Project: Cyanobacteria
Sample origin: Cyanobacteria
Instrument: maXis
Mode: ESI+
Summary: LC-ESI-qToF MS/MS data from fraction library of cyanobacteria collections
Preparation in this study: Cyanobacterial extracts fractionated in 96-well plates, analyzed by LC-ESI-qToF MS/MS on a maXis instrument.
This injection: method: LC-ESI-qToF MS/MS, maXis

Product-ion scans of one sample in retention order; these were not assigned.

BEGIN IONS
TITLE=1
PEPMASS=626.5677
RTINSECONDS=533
624.500 38
624.283 100
623.774 22
623.539 27
623.288 79
567.313 25
551.260 71
550.261 27
535.254 24
519.443 22
479.234 25
478.235 29
450.248 22
436.222 34
347.127 25
313.261 26
300.276 22
282.286 26
277.050 22
273.197 22
185.151 32
126.094 23
END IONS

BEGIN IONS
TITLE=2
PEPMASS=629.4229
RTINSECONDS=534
629.424 100
627.440 6
626.297 11
609.559 6
608.572 5
577.597 4
565.582 4
553.257 4
551.855 4
471.388 4
468.893 4
441.038 4
418.165 4
354.703 4
339.229 4
318.184 4
301.246 4
286.141 4
235.134 4
209.156 5
200.153 5
133.000 4
END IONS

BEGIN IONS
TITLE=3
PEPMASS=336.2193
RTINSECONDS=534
331.774 36
331.214 40
317.272 28
314.206 40
296.889 36
292.178 30
259.244 30
235.143 36
220.089 40
219.016 26
205.126 28
194.950 38
190.837 26
187.102 100
179.037 26
178.104 40
177.817 26
168.830 42
158.993 38
157.104 39
147.116 60
50.023 27
END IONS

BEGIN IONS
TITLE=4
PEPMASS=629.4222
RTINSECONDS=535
629.422 100
627.305 13
626.379 10
626.291 39
625.340 10
609.537 9
554.263 14
553.261 14
551.293 9
551.253 12
531.501 10
467.213 10
398.754 11
356.906 9
344.218 10
319.230 9
313.204 16
304.089 12
254.161 9
250.112 9
239.158 9
122.107 11
END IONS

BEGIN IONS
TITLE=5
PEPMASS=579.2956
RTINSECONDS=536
579.296 100
577.396 2
562.509 2
562.451 2
552.279 2
551.269 2
537.280 2
522.432 2
508.280 3
507.274 5
506.267 5
505.251 2
494.251 2
493.253 4
492.249 12
491.247 3
479.262 1
477.223 2
475.236 2
461.267 1
434.248 2
433.236 7
END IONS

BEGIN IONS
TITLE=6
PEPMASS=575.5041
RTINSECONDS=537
573.412 15
573.395 10
551.266 34
510.270 8
507.266 28
506.265 12
505.261 24
493.249 10
492.252 100
491.243 16
477.224 9
462.273 8
461.267 21
447.256 12
434.241 16
433.237 45
377.101 8
370.130 9
308.090 8
295.173 9
289.937 8
223.159 9
END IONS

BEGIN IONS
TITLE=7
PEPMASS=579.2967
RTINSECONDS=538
579.295 100
576.484 2
576.395 2
563.482 2
562.519 2
553.276 2
552.264 2
551.270 4
533.259 2
509.287 1
507.274 6
506.269 3
493.258 5
492.250 16
491.240 3
477.227 2
474.236 2
447.255 2
435.252 2
434.241 3
433.239 4
314.223 1
END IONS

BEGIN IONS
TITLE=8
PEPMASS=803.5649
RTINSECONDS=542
803.562 100
801.543 7
797.907 4
760.546 4
690.111 4
654.964 4
598.826 4
547.331 7
522.599 4
497.309 17
475.335 4
465.683 4
440.320 4
363.295 6
314.274 6
313.280 4
311.274 4
226.951 7
162.016 4
149.103 4
91.009 4
86.930 5
END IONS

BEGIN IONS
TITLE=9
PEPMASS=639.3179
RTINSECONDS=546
639.317 100
637.269 5
624.311 3
607.302 5
581.298 5
580.300 10
579.293 17
568.287 4
567.290 19
566.287 48
565.284 7
551.264 6
548.260 4
534.263 3
512.886 3
507.280 4
496.757 3
494.263 5
493.257 5
492.252 3
480.252 5
479.245 11
END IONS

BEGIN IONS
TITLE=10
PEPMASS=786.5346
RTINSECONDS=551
786.532 100
784.398 7
784.303 7
765.593 9
754.433 12
640.744 7
611.507 36
610.503 31
516.354 6
485.268 7
442.146 7
429.268 6
412.046 7
370.330 7
353.108 8
334.287 6
306.251 6
286.137 6
283.005 6
262.910 6
235.165 7
184.068 6
END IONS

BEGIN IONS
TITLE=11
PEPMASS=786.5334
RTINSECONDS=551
786.534 100
731.125 5
611.505 9
610.499 43
607.507 5
525.115 6
518.473 5
516.214 5
505.771 6
505.118 5
473.013 5
458.218 6
435.351 5
367.177 5
361.281 5
331.194 6
308.901 6
295.122 5
277.182 5
270.172 6
264.267 5
184.071 5
END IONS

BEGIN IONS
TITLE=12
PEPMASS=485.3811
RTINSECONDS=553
485.379 100
483.461 13
483.346 8
482.348 9
468.397 7
438.271 7
435.820 8
407.325 8
396.111 8
388.201 8
381.202 7
359.215 7
357.264 10
345.674 7
298.086 9
280.999 7
266.274 7
248.949 7
247.172 8
230.122 9
197.157 7
162.942 10
END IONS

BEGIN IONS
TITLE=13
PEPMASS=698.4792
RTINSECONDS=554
698.482 100
677.347 11
641.530 11
586.443 10
566.894 11
524.456 11
523.454 14
522.445 26
493.256 11
430.920 13
425.100 12
384.235 10
362.925 10
361.234 10
325.227 11
314.174 10
288.921 15
265.248 12
229.024 11
226.953 16
226.043 10
158.969 11
END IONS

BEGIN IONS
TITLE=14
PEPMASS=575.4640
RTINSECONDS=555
575.463 100
573.498 9
573.438 18
573.400 18
573.304 11
532.754 9
527.169 9
490.967 9
460.270 10
447.742 9
446.249 9
441.272 10
434.122 9
415.426 9
405.295 10
390.078 12
377.254 9
334.280 9
332.242 11
327.272 10
236.210 9
194.092 10
END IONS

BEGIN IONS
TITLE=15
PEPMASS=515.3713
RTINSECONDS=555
515.370 100
499.030 7
487.775 6
482.313 6
478.440 6
442.326 7
415.828 5
409.307 5
396.151 7
389.186 6
376.356 6
370.663 5
322.894 7
322.104 6
302.204 6
293.128 6
286.211 5
215.788 6
149.057 6
136.919 6
133.083 5
109.105 7
END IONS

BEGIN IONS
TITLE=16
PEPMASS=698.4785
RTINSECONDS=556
698.478 100
696.574 10
696.402 14
695.524 9
670.272 9
657.325 9
616.394 10
585.405 9
565.303 9
523.460 21
522.592 9
522.451 42
479.250 10
465.121 10
405.303 9
346.841 9
300.304 9
299.845 9
264.154 10
243.211 10
226.950 8
224.926 8
END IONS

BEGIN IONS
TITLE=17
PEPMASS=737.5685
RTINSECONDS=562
737.570 100
735.543 15
735.482 11
718.458 11
704.338 9
635.335 9
620.845 12
591.305 9
544.446 9
487.287 8
374.320 9
362.937 9
311.154 9
296.296 10
291.220 25
287.128 12
256.260 9
238.251 8
213.127 9
204.089 10
191.181 8
158.966 9
END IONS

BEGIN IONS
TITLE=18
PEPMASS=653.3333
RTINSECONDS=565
653.335 100
651.311 2
650.517 3
649.494 3
609.354 3
594.314 5
593.310 9
580.292 3
579.293 3
568.290 3
567.286 8
566.287 18
565.279 3
551.263 4
521.283 3
507.274 4
492.809 2
492.245 2
480.251 5
479.248 8
444.796 3
410.255 2
END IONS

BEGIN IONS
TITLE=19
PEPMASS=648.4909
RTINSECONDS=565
648.495 100
646.427 15
645.404 11
645.282 12
594.316 14
593.312 20
582.761 12
579.290 15
566.283 30
565.288 15
551.274 13
547.273 21
540.016 13
537.243 15
507.262 20
479.333 12
479.236 17
430.213 11
409.051 11
365.254 12
301.274 12
253.039 11
END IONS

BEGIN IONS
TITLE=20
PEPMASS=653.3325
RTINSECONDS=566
653.334 100
651.424 9
650.912 5
649.922 4
626.247 5
621.430 5
604.818 4
595.307 4
594.313 9
593.314 12
579.288 5
567.286 8
566.291 14
565.289 4
564.272 4
520.220 4
480.245 5
479.245 6
434.227 4
430.940 4
361.180 4
100.114 4
END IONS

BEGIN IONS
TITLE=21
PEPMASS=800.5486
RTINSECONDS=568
800.547 100
799.029 6
798.612 5
797.564 6
781.541 6
626.530 7
625.522 15
624.516 42
602.518 6
548.323 12
547.321 13
526.345 9
525.339 22
519.293 14
498.309 6
497.309 6
479.903 6
446.249 5
341.299 9
256.016 4
219.178 4
127.042 5
END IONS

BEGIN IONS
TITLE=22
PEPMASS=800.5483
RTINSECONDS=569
800.548 100
797.531 3
797.456 4
666.532 3
626.523 7
625.519 14
624.514 30
620.523 3
607.495 2
548.321 3
547.325 8
526.348 5
525.341 12
519.297 6
497.312 7
398.287 3
341.306 7
335.260 3
313.265 2
226.961 4
203.046 3
127.037 2
END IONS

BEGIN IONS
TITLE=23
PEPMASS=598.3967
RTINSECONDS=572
598.400 100
596.440 11
595.930 8
595.422 12
584.454 12
580.476 13
572.447 9
544.009 8
533.320 9
448.392 8
421.886 8
377.894 8
331.212 9
304.190 8
300.131 9
297.194 9
279.194 9
193.162 9
162.133 8
141.127 11
107.084 8
102.057 9
END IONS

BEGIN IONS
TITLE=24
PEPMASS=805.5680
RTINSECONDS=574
805.567 26
803.565 100
802.558 19
801.636 3
801.562 19
789.473 2
627.520 2
626.522 2
625.521 4
624.498 2
563.468 2
548.317 2
547.325 4
527.345 3
526.336 3
525.339 11
519.288 4
497.298 4
341.301 3
335.251 2
305.232 2
295.214 2
END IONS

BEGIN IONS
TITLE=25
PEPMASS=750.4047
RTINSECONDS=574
747.514 10
713.389 10
713.349 12
712.382 27
711.376 71
710.385 44
709.378 100
700.034 9
693.435 8
693.358 12
657.631 9
645.256 10
598.470 9
495.278 8
426.074 8
413.688 10
396.341 9
350.092 10
280.266 9
262.254 13
137.015 8
133.099 8
END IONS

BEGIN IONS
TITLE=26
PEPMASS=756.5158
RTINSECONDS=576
756.521 100
754.974 13
754.517 13
753.504 14
752.534 11
745.413 10
736.623 11
713.378 15
712.391 55
711.373 9
710.372 11
581.495 29
580.490 25
575.526 9
562.477 9
557.306 10
482.318 9
419.298 9
337.277 9
263.237 10
262.261 9
105.075 9
END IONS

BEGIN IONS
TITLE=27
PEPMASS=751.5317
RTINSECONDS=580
751.529 66
749.576 10
749.518 17
748.641 11
743.843 10
713.386 22
712.379 24
711.376 70
710.384 76
709.374 100
694.361 12
574.575 10
495.309 17
492.459 10
473.832 12
347.754 11
324.671 12
239.263 11
239.186 10
226.955 10
135.120 12
45.957 10
END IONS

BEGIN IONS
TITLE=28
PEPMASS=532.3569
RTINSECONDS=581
532.357 100
530.530 32
530.409 15
530.362 10
529.874 19
529.542 9
529.365 14
528.267 9
523.178 8
521.865 9
505.270 9
503.348 9
408.784 8
398.905 8
395.215 12
276.162 10
233.118 9
210.121 8
207.223 9
195.217 8
139.049 9
123.119 8
END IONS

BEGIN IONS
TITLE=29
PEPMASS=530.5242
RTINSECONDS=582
530.525 100
527.395 18
516.485 14
486.448 15
481.653 17
454.265 14
417.165 15
392.767 17
366.258 14
277.258 13
267.233 14
263.123 13
254.142 15
246.018 13
236.048 14
232.131 18
227.104 16
226.961 23
210.118 17
188.100 19
166.087 14
127.155 20
END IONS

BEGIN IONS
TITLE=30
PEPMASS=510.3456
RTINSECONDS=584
510.345 100
508.693 8
508.545 86
508.375 11
507.438 8
500.913 10
494.319 9
483.292 10
471.793 8
470.363 10
447.338 9
443.386 9
384.262 10
381.334 9
373.200 10
342.194 11
336.255 9
296.049 9
290.795 9
256.268 9
247.159 9
140.152 9
END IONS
